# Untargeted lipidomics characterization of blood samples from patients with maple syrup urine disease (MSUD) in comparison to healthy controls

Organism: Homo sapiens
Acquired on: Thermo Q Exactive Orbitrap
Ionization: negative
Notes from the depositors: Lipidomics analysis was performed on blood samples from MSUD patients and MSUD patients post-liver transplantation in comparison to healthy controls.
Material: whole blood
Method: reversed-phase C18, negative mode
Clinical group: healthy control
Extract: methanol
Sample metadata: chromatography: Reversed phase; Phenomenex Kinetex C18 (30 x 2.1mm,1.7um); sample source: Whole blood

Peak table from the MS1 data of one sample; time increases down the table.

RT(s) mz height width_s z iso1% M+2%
157 513.3793 2.5e4 8 - - -
157 866.5188 2.5e4 5 1 57 -
157 625.5601 2.3e4 2 - - -
157 377.2673 2.2e4 3 - - -
157 236.9920 2.1e4 8 - - -
157 802.4874 2.0e4 4 - - -
157 427.0537 1.7e4 6 - - -
157 473.2827 7.4e4 2 - - -
157 516.3457 3.5e4 3 - - -
157 552.4719 2.0e4 6 - - -
157 431.0479 1.8e4 5 - - -
157 393.1718 1.6e4 6 - - -
157 287.1502 1.4e4 3 - - -
157 141.0177 1.4e4 4 - - -
157 309.1533 1.3e4 4 - - -
158 333.2799 2.2e5 4 1 26 -
158 415.3218 1.6e5 3 1 27 -
158 451.3429 1.4e5 2 - - -
158 728.8946 1.0e5 2 2 72 -
158 1063.0272 7.5e4 2 2 122 -
158 697.4894 6.3e4 4 - - -
158 527.4110 5.1e4 6 1 52 -
158 396.2180 3.9e4 3 - - -
158 932.5869 2.6e4 4 - - -
158 621.5099 2.4e4 8 - - -
158 417.3390 2.3e4 8 - - -
158 551.0324 2.1e4 6 - - -
158 589.4837 2.1e4 6 - - -
158 485.0033 2.0e4 5 - - -
158 474.3875 1.9e4 7 - - -
158 482.7557 1.9e4 8 - - -
158 366.2210 1.8e4 5 - - -
158 815.5273 1.5e4 3 - - -
158 141.0907 1.5e4 4 - - -
158 179.0736 1.4e4 6 - - -
158 223.1336 1.3e4 6 - - -
158 842.5188 1.7e5 6 1 46 -
158 409.3688 1.4e5 4 1 28 -
158 463.3795 7.6e4 4 - - -
158 386.3276 5.5e4 2 - - -
158 463.0115 3.5e4 10 - - -
158 868.5334 3.4e4 6 1 71 -
158 917.5386 3.1e4 9 - - -
158 786.4922 2.9e4 12 - - -
158 638.4633 2.1e4 6 - - -
158 535.4068 1.4e4 3 - - -
158 669.4581 1.2e4 2 - - -
159 509.3300 2.4e5 3 1 38 -
159 903.4626 1.2e5 3 2 94 -
159 508.3401 8.4e4 2 - - -
159 461.1161 6.2e4 2 - - -
159 242.1758 5.0e4 5 - - -
159 373.2954 2.8e4 19 - - -
159 507.3508 1.8e5 3 - - -
159 742.4034 9.7e4 2 - - -
159 479.3738 8.8e4 4 - - -
159 421.3687 8.2e4 4 - - -
159 844.5316 7.0e4 4 - - -
159 527.3941 6.1e4 5 - - -
159 236.9766 2.6e4 17 - - -
159 435.3841 2.5e4 4 - - -
159 343.2123 2.5e4 10 - - -
159 407.1874 2.4e4 16 - - -
159 238.9684 2.4e4 9 - - -
160 351.2513 2.0e5 4 1 29 -
160 549.4525 1.8e5 12 - - -
160 579.4997 1.8e5 8 1 39 -
160 435.3476 1.6e5 3 1 44 -
160 200.1332 1.5e5 3 - - -
160 463.3457 1.5e5 3 1 39 -
160 757.6567 1.4e5 3 1 58 -
160 447.2702 1.3e5 3 1 26 -
160 445.3705 1.2e5 3 - - -
160 425.2758 1.2e5 3 - - -
160 329.2694 1.2e5 3 - - -
160 671.5211 1.1e5 3 - - -
160 539.5045 1.1e5 3 - - -
160 605.4918 1.0e5 2 - - -
160 341.2235 9.9e4 2 - - -
160 477.3952 9.8e4 10 1 37 -
160 470.2610 9.3e4 7 1 27 -
160 379.2520 9.2e4 3 - - -
160 295.2065 8.8e4 5 - - -
160 368.2416 7.9e4 3 - - -
160 426.2783 6.8e4 2 - - -
160 441.2523 6.2e4 3 - - -
160 429.2132 5.4e4 7 - - -
160 474.2216 5.0e4 6 - - -
160 870.5492 4.5e4 9 - - -
160 231.0870 4.4e4 35 - - -
160 499.3630 4.4e4 3 - - -
160 345.2818 4.3e4 3 - - -
160 565.5195 3.7e4 3 - - -
160 159.1015 3.4e4 7 - - -
160 517.4258 3.3e4 8 - - -
160 185.1109 2.6e4 32 - - -
160 197.1539 2.4e4 16 - - -
160 131.0699 2.4e4 20 - - -
160 169.1224 2.0e4 10 - - -
161 343.2848 1.4e5 3 - - -
161 459.2258 6.3e4 3 - - -
161 460.2242 6.0e4 3 - - -
161 271.2277 5.3e4 49 - - -
161 395.2768 4.9e4 3 - - -
161 479.4105 4.7e4 9 - - -
161 553.4262 4.3e4 6 - - -
161 173.1173 4.0e4 32 - - -
161 408.2676 3.0e4 14 - - -
161 508.2218 2.2e4 4 - - -
161 551.1969 2.2e4 4 - - -
161 459.3489 2.2e4 5 - - -
161 214.1888 2.1e4 25 - - -
161 230.1392 1.6e4 5 - - -
162 677.4874 1.5e5 3 1 32 -
162 159.9745 1.2e5 37 - - -
162 351.2329 8.9e4 2 - - -
162 146.9647 7.2e4 23 - - -
162 1139.6681 5.5e4 2 - - -
162 916.5921 3.7e4 11 - - -
162 299.2589 3.1e4 30 - - -
162 241.1443 2.7e4 24 - - -
162 896.5663 2.7e4 8 - - -
162 172.1049 2.3e4 29 - - -
162 255.1238 2.1e4 9 - - -
162 172.1413 1.8e4 9 - - -
162 146.0234 1.6e4 15 - - -
162 187.0090 1.6e4 23 - - -
162 529.4261 2.2e5 9 1 40 -
162 874.5808 1.2e5 6 1 54 -
162 680.4510 1.0e5 3 1 38 -
162 772.5133 8.1e4 5 1 50 -
162 540.2715 5.5e4 2 - - -
162 550.4560 5.5e4 13 - - -
162 846.5498 4.5e4 6 - - -
162 746.4980 4.3e4 5 - - -
162 594.5545 2.9e4 2 - - -
162 623.5254 2.8e4 6 - - -
162 158.1256 2.4e4 19 - - -
162 871.5530 2.3e4 9 - - -
163 467.2864 1.5e5 16 - - -
163 596.4299 1.2e5 2 1 30 -
163 639.5758 1.0e5 2 1 47 71
163 391.2834 8.7e4 2 1 30 43
163 480.2385 4.8e4 6 - - -
163 744.4015 4.4e4 2 - - -
163 529.3920 4.3e4 3 - - -
163 164.2225 3.4e4 2 - - -
163 431.3534 2.5e4 5 - - -
163 569.4053 2.3e4 5 - - -
163 815.5273 2.3e4 7 - - -
163 849.5120 2.2e4 2 - - -
163 419.3530 1.7e4 4 - - -
163 403.2641 1.5e5 7 1 31 -
163 872.5658 1.0e5 8 1 50 -
163 225.1491 1.8e4 9 - - -
164 622.4454 1.1e5 3 - - -
164 403.3065 5.7e4 3 - - -
164 1165.6846 4.7e4 3 1 59 -
164 771.5019 3.0e4 7 - - -
164 361.2781 3.0e4 15 - - -
164 1379.1439 2.8e4 2 - - -
164 355.2856 2.5e4 5 - - -
164 329.2488 1.8e4 4 - - -
164 363.2517 1.7e4 6 - - -
164 255.2149 1.5e4 5 - - -
164 285.1344 1.5e4 4 - - -
164 141.0907 1.4e4 3 - - -
164 1123.6743 1.7e5 3 1 64 25
164 937.4854 1.7e5 4 1 49 -
164 913.4853 9.9e4 4 1 43 -
164 725.5209 5.6e4 3 - - -
164 756.9077 5.4e4 3 2 90 -
164 766.4782 4.8e4 2 - - -
164 760.5139 3.5e4 3 - - -
164 898.5817 2.9e4 7 1 66 -
164 447.3478 1.9e4 2 - - -
164 169.1224 1.3e4 3 - - -
165 492.3460 2.4e5 3 1 29 -
165 407.2653 7.7e4 28 - - -
165 423.3845 7.0e4 11 - - -
165 850.5239 6.5e4 7 1 55 -
165 581.5156 4.4e4 5 - - -
165 443.2426 2.3e4 19 - - -
165 217.0389 2.3e4 27 - - -
165 902.5496 2.2e4 5 - - -
165 826.5244 1.5e5 7 1 48 -
165 1099.0437 9.3e4 3 - - -
165 518.3613 8.6e4 2 - - -
165 852.5392 8.1e4 5 1 46 -
165 474.3625 7.7e4 2 - - -
165 824.5086 7.3e4 3 1 55 -
165 742.4442 7.0e4 2 - - -
165 383.3532 6.9e4 4 1 31 -
165 770.4982 5.7e4 8 - - -
165 1196.0760 3.9e4 3 2 95 -
165 564.3446 3.0e4 2 - - -
165 811.5333 2.0e4 7 - - -
165 816.5381 1.9e4 3 - - -
165 842.5556 1.4e4 4 - - -
166 335.2957 2.3e5 3 1 28 -
166 469.2452 2.1e5 6 2 52 -
166 1149.6902 1.8e5 3 1 67 -
166 792.4940 1.4e5 3 1 46 -
166 648.4613 1.0e5 2 1 37 -
166 505.4266 6.6e4 9 1 28 -
166 691.5033 6.2e4 2 - - -
166 939.4976 5.6e4 6 - - -
167 917.4792 1.8e5 3 2 86 -
167 508.2815 1.0e5 2 - - -
167 963.5007 8.0e4 5 1 47 -
167 1123.0479 6.2e4 2 2 103 -
167 187.0967 4.9e4 23 - - -
167 477.3585 3.2e4 5 - - -
167 543.4425 1.9e4 6 - - -
167 828.5379 4.6e4 6 1 54 -
167 287.9940 3.7e4 35 - - -
167 424.3883 2.2e4 6 - - -
167 761.5817 1.4e4 4 - - -
167 873.7058 1.3e4 3 - - -
168 734.9130 1.3e5 2 2 86 -
168 531.4422 1.2e5 11 1 37 -
168 749.5450 4.5e4 3 1 38 -
168 901.6652 3.3e4 4 - - -
168 799.5327 3.0e4 12 - - -
168 393.1717 2.5e4 14 - - -
168 329.1609 1.6e4 2 - - -
168 638.4405 1.1e5 3 1 40 -
168 553.3748 9.7e4 3 - - -
168 776.4995 8.6e4 3 1 44 -
168 970.4926 6.4e4 2 2 97 -
168 1137.6900 6.3e4 2 - - -
168 465.3585 4.6e4 5 - - -
168 880.5714 4.2e4 8 1 50 -
168 475.2461 4.1e4 3 - - -
168 255.2466 3.0e4 5 - - -
168 779.5069 1.7e4 4 - - -
168 903.5538 1.6e4 3 - - -
168 197.0812 1.5e4 7 - - -
169 433.3686 6.5e4 3 - - -
169 323.2954 5.8e4 7 - - -
169 583.3780 5.0e4 3 - - -
169 664.4567 4.1e4 2 - - -
169 610.3962 3.9e4 2 - - -
169 805.4869 3.9e4 3 - - -
169 804.4833 3.7e4 3 - - -
169 236.9919 2.2e4 13 - - -
169 635.0734 2.2e5 3 1 22 -
169 830.5549 1.9e5 5 1 48 -
169 812.5194 1.8e5 3 1 43 25
169 1117.0462 8.9e4 2 - - -
169 171.0653 7.5e4 3 - - -
169 465.4310 5.3e4 4 - - -
169 126.7907 5.2e4 2 - - -
169 901.5445 4.5e4 8 - - -
169 453.3951 3.7e4 7 - - -
169 1171.1007 3.5e4 5 - - -
169 161.0992 3.0e4 24 - - -
169 189.0760 2.4e4 2 - - -
169 594.4818 2.1e4 6 - - -
169 270.1691 1.6e4 14 - - -
170 1155.0702 1.7e5 3 1 27 -
170 457.2466 1.6e5 4 2 43 -
170 391.3062 1.4e5 15 - - -
170 522.2375 6.3e4 7 2 46 -
170 787.9261 6.3e4 3 2 127 -
170 1158.0439 5.7e4 4 - - -
170 361.3115 5.5e4 3 - - -
170 255.2189 4.5e4 18 - - -
170 1255.0305 4.0e4 3 - - -
170 497.1673 2.5e4 30 - - -
170 219.0869 2.5e4 18 - - -
170 138.0183 2.1e4 13 - - -
170 417.2118 2.1e4 5 - - -
170 185.0447 2.0e4 3 - - -
170 481.4264 1.8e4 4 - - -
170 856.5702 1.2e5 8 1 60 -
170 579.4400 4.6e4 5 - - -
170 915.5005 3.6e4 3 - - -
170 157.0495 2.9e4 21 - - -
170 392.2837 1.9e4 7 - - -
171 165.0398 1.7e5 4 - - -
171 555.4631 1.4e5 5 1 37 -
171 620.4532 1.1e5 5 1 44 -
171 149.0083 7.8e4 4 - - -
171 425.4003 6.7e4 4 - - -
171 631.4804 6.0e4 2 - - -
171 876.4793 4.9e4 2 - - -
171 397.3685 2.3e4 2 - - -
171 618.4593 2.2e4 2 - - -
171 240.0587 2.0e4 5 - - -
171 577.4841 1.9e5 24 - - -
171 708.4821 1.2e5 3 - - -
171 437.3636 9.3e4 3 - - -
171 780.4824 8.8e4 3 - - -
171 858.5853 8.7e4 6 1 63 -
171 551.4681 8.2e4 6 - - -
171 494.2545 8.0e4 4 2 38 -
171 1188.0906 7.5e4 4 - - -
171 1125.0967 7.2e4 4 - - -
171 905.5200 6.6e4 3 - - -
171 900.5975 4.8e4 7 1 54 -
171 392.3087 3.8e4 18 - - -
171 778.5035 3.8e4 6 - - -
171 882.5859 3.8e4 10 1 60 -
171 485.0032 2.6e4 5 - - -
171 619.0780 2.4e4 4 - - -
172 941.5175 1.1e5 4 1 67 -
172 987.4983 8.6e4 4 1 60 -
172 781.4861 7.4e4 3 - - -
172 548.3779 5.8e4 3 - - -
172 756.5177 5.7e4 5 1 42 -
172 415.3219 3.8e4 5 - - -
172 481.3019 3.5e4 14 - - -
172 212.9786 3.2e4 28 - - -
172 730.5018 3.1e4 7 - - -
172 571.4735 2.8e4 9 - - -
173 431.1393 1.8e5 3 - - -
173 624.4606 1.4e5 3 - - -
173 1177.7209 1.1e5 3 - - -
173 495.2623 1.1e5 4 2 57 -
173 1185.1168 1.0e5 4 1 30 -
173 387.3270 9.3e4 3 - - -
173 641.5927 8.1e4 3 - - -
173 754.5028 7.2e4 7 1 46 -
173 533.4578 4.9e4 9 - - -
173 813.5421 4.5e4 3 - - -
173 738.5085 3.9e4 8 - - -
173 1285.0798 3.7e4 4 - - -
173 991.5317 3.5e4 3 - - -
173 165.0182 1.9e4 11 - - -
173 824.5446 1.8e4 9 - - -
173 367.2617 1.8e4 4 - - -
174 396.3480 2.0e5 3 - - -
174 780.5186 1.7e5 4 1 30 -
174 349.3111 4.2e4 7 - - -
174 835.5896 3.1e4 5 - - -
174 143.0337 2.2e4 24 - - -
174 567.0065 2.2e4 6 - - -
175 907.5347 8.3e4 5 - - -
175 546.3926 7.9e4 3 - - -
175 495.3031 5.0e4 4 - - -
175 828.4804 3.7e4 6 - - -
176 635.4531 1.7e5 3 1 45 -
176 586.5317 5.5e4 11 - - -
176 211.1333 4.7e4 67 - - -
176 931.4942 2.7e4 4 - - -
176 331.2848 2.6e4 15 - - -
176 693.4500 2.0e5 3 1 36 -
176 134.8933 1.9e5 10 - - -
176 939.5219 1.6e5 3 - - -
176 757.5505 1.1e5 4 - - -
176 804.4794 9.3e4 2 - - -
176 136.8903 7.4e4 8 - - -
176 505.3326 7.4e4 7 - - -
176 1153.0907 6.8e4 3 - - -
176 433.3320 5.2e4 3 - - -
176 435.3844 5.0e4 3 - - -
176 622.4688 4.8e4 9 - - -
176 534.3545 3.9e4 17 - - -
176 509.3332 2.8e4 10 - - -
176 287.1138 2.4e4 17 - - -
176 289.1293 2.1e4 8 - - -
176 343.2126 1.8e4 8 - - -
176 136.0754 1.7e4 25 - - -
177 351.3269 1.9e5 5 - - -
177 519.3902 1.9e5 13 - - -
177 669.4507 1.4e5 4 1 50 -
177 749.5455 1.2e5 3 1 54 -
177 860.5986 9.8e4 5 1 57 -
177 273.0979 4.5e4 14 - - -
177 537.4886 3.9e4 3 - - -
177 273.1345 3.7e4 16 - - -
177 266.1513 3.3e4 13 - - -
177 762.5081 2.6e4 5 - - -
177 329.1606 2.5e4 8 - - -
177 135.8933 2.3e4 7 - - -
178 746.5545 1.2e5 3 - - -
178 471.2619 8.7e4 5 2 52 -
178 957.5104 8.3e4 5 2 65 -
178 796.4345 7.9e4 3 2 84 -
178 417.3399 5.1e4 14 - - -
178 1323.6488 4.9e4 2 2 161 -
178 481.4263 4.7e4 3 - - -
178 537.3820 4.3e4 7 - - -
178 912.4982 3.3e4 2 - - -
178 313.1748 3.3e4 5 - - -
178 375.3269 3.0e4 3 - - -
178 301.1293 2.8e4 17 - - -
178 945.0039 2.6e4 2 - - -
178 587.3391 2.2e4 6 - - -
178 745.5032 1.6e5 2 - - -
178 666.4726 1.3e5 3 1 41 -
178 769.5022 7.9e4 3 - - -
178 1039.5443 7.5e4 2 2 118 -
178 821.5159 6.2e4 2 - - -
178 790.5035 6.0e4 2 - - -
178 614.3582 5.8e4 11 1 43 -
178 619.4346 5.0e4 2 - - -
178 846.4695 4.6e4 3 - - -
178 657.4499 4.6e4 3 - - -
